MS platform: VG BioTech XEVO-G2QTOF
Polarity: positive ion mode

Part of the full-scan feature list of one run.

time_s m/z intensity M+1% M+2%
457 188.958 1.8e2 - -
457 293.210 1.3e2 - -
458 156.990 1.7e2 - -
458 171.147 1.3e2 - -
458 90.502 1.2e2 - -
458 163.040 2.4e2 - -
458 91.505 1.8e2 - -
458 242.285 1.7e2 - -
458 223.993 1.3e2 - -
458 185.150 1.2e2 - -
458 130.006 2.0e2 - -
458 165.983 1.5e2 - -
458 160.099 1.5e2 - -
459 169.976 1.8e2 - -
459 188.955 1.2e2 - -
459 142.124 1.4e2 - -
459 223.981 1.3e2 - -
459 186.954 1.3e2 - -
459 156.987 1.2e2 - -
459 269.209 2.2e2 - -
459 449.108 2.1e2 - -
459 112.519 1.9e2 - -
459 153.130 1.8e2 - -
460 139.987 2.8e2 - -
460 110.019 2.1e2 - -
460 190.957 1.8e2 - -
460 195.995 1.2e2 - -
460 295.232 2.2e2 - -
460 251.197 2.0e2 - -
460 147.930 1.6e2 - -
460 130.968 1.3e2 - -
460 90.506 2.9e2 - -
460 163.036 2.2e2 - -
460 251.202 2.0e2 - -
460 1004.309 2.0e2 - -
460 131.533 1.4e2 - -
460 281.246 1.4e2 - -
461 1001.061 1.6e2 - -
461 197.147 1.3e2 - -
461 1000.315 1.2e2 112 -
461 184.986 4.1e2 - -
461 1000.574 1.7e2 - -
462 305.568 2.7e2 43 -
462 1000.547 2.0e2 - -
462 305.574 3.2e2 - -
463 551.153 3.5e2 - -
463 316.105 3.3e2 46 -
463 553.220 3.0e2 - -
463 1024.413 1.8e2 - -
463 651.152 1.8e2 - -
465 1059.350 4.0e2 - -
465 1038.417 2.8e2 71 -
465 529.215 2.7e2 - -
465 511.137 2.6e2 - -
465 324.088 2.4e2 66 -
465 550.144 2.4e2 - -
465 455.280 2.0e2 - -
465 1007.083 1.4e2 - -
466 1059.329 2.7e2 - -
466 305.080 2.1e2 - -
466 190.959 1.6e2 - -
467 608.156 1.3e2 - -
467 147.929 2.0e2 - -
467 195.992 1.8e2 - -
467 270.216 1.2e2 - -
468 493.179 4.5e2 - -
468 111.522 4.0e2 - -
468 465.236 2.3e2 - -
468 558.305 1.7e2 - -
468 199.989 1.6e2 - -
469 110.022 2.0e2 - -
469 160.099 1.6e2 - -
469 148.062 1.4e2 - -
469 495.245 3.5e2 - -
469 140.993 1.4e2 - -
469 141.983 1.4e2 - -
469 495.226 2.2e2 - -
469 199.170 1.8e2 - -
469 130.051 1.7e2 - -
469 197.154 1.3e2 - -
469 355.107 1.2e2 - -
470 165.984 1.2e2 - -
470 495.236 4.7e2 - -
470 110.019 2.8e2 - -
470 85.075 1.3e2 - -
470 190.956 1.6e2 - -
470 558.297 1.2e2 - -
471 112.518 2.2e2 - -
471 181.156 2.1e2 - -
471 213.187 1.3e2 - -
471 195.177 1.2e2 - -
471 279.226 1.2e2 - -
471 186.980 1.9e2 - -
471 130.012 1.4e2 - -
473 156.989 2.3e2 - -
473 427.326 1.9e2 - -
473 427.317 1.6e2 - -
473 251.199 2.0e2 - -
473 223.984 1.3e2 - -
474 511.204 4.2e2 - -
474 110.019 2.7e2 - -
474 355.105 1.8e2 - -
474 188.964 1.2e2 - -
474 163.039 4.0e2 - -
475 318.304 4.7e2 - -
475 184.985 4.7e2 - -
475 199.168 2.6e2 - -
475 449.111 1.6e2 - -
475 102.034 1.3e2 - -
475 182.984 2.4e2 - -
475 184.981 3.3e2 - -
475 158.965 3.3e2 - -
475 140.995 1.7e2 - -
475 195.993 1.4e2 - -
476 130.005 1.7e2 - -
476 169.977 1.2e2 - -
476 90.506 3.7e2 - -
476 186.977 2.1e2 - -
476 186.958 1.5e2 - -
476 142.122 1.3e2 - -
476 139.986 3.2e2 - -
476 190.956 1.9e2 - -
476 211.168 1.2e2 - -
476 163.032 1.2e2 - -
476 94.046 2.0e2 - -
476 143.039 1.3e2 - -
477 223.988 2.4e2 - -
477 113.018 2.4e2 - -
477 176.089 1.6e2 - -
477 181.158 1.5e2 - -
478 511.201 2.1e2 - -
478 527.197 1.4e2 - -
478 269.209 2.1e2 - -
478 509.185 1.2e2 - -
478 130.007 2.2e2 - -
478 195.997 1.4e2 - -
478 169.979 1.4e2 - -
479 449.105 2.0e2 - -
479 186.955 1.7e2 - -
479 213.183 1.7e2 - -
479 156.991 1.8e2 - -
479 158.960 4.3e2 - -
479 90.503 2.2e2 - -
479 225.185 1.4e2 - -
479 110.020 2.8e2 - -
479 147.931 1.6e2 - -
479 176.091 1.4e2 - -
480 102.034 1.4e2 - -
480 143.036 1.2e2 - -
480 184.985 4.6e2 - -
480 186.954 2.1e2 - -
480 186.983 1.8e2 - -
480 511.184 1.4e2 - -
480 224.164 1.2e2 - -
481 355.096 1.4e2 - -
481 171.149 2.3e2 - -
481 269.214 1.9e2 - -
481 130.013 1.4e2 - -
481 94.045 1.3e2 - -
481 111.524 2.8e2 - -
481 91.502 2.1e2 - -
481 149.932 1.7e2 - -
481 130.966 1.3e2 - -
482 495.234 3.2e2 - -
482 147.931 2.5e2 - -
483 213.184 2.2e2 - -
483 109.522 1.7e2 - -
483 128.948 1.4e2 - -
484 158.003 3.4e2 - -
484 511.192 1.8e2 - -
484 113.021 1.5e2 - -
484 139.982 1.7e2 - -
484 449.113 1.7e2 - -
484 110.019 2.1e2 - -
484 357.304 1.7e2 - -
485 148.061 1.6e2 - -
485 295.227 2.1e2 - -
485 223.995 1.7e2 - -
485 169.979 1.4e2 - -
485 176.090 1.2e2 - -
485 495.232 1.8e2 - -
485 160.096 1.7e2 - -
485 142.122 1.4e2 - -
485 165.983 1.3e2 - -
485 188.959 1.6e2 - -
486 163.037 3.5e2 - -
486 158.005 2.8e2 - -
486 190.956 2.3e2 - -
486 489.284 1.2e2 - -
486 142.125 1.4e2 - -
486 213.182 1.2e2 - -
486 94.044 1.6e2 - -
486 648.213 1.3e2 - -
486 139.987 3.4e2 - -
486 129.127 2.9e2 - -
486 186.976 2.0e2 - -
486 171.149 1.4e2 - -
486 449.102 1.3e2 - -
487 147.933 1.6e2 - -
487 199.166 1.6e2 - -
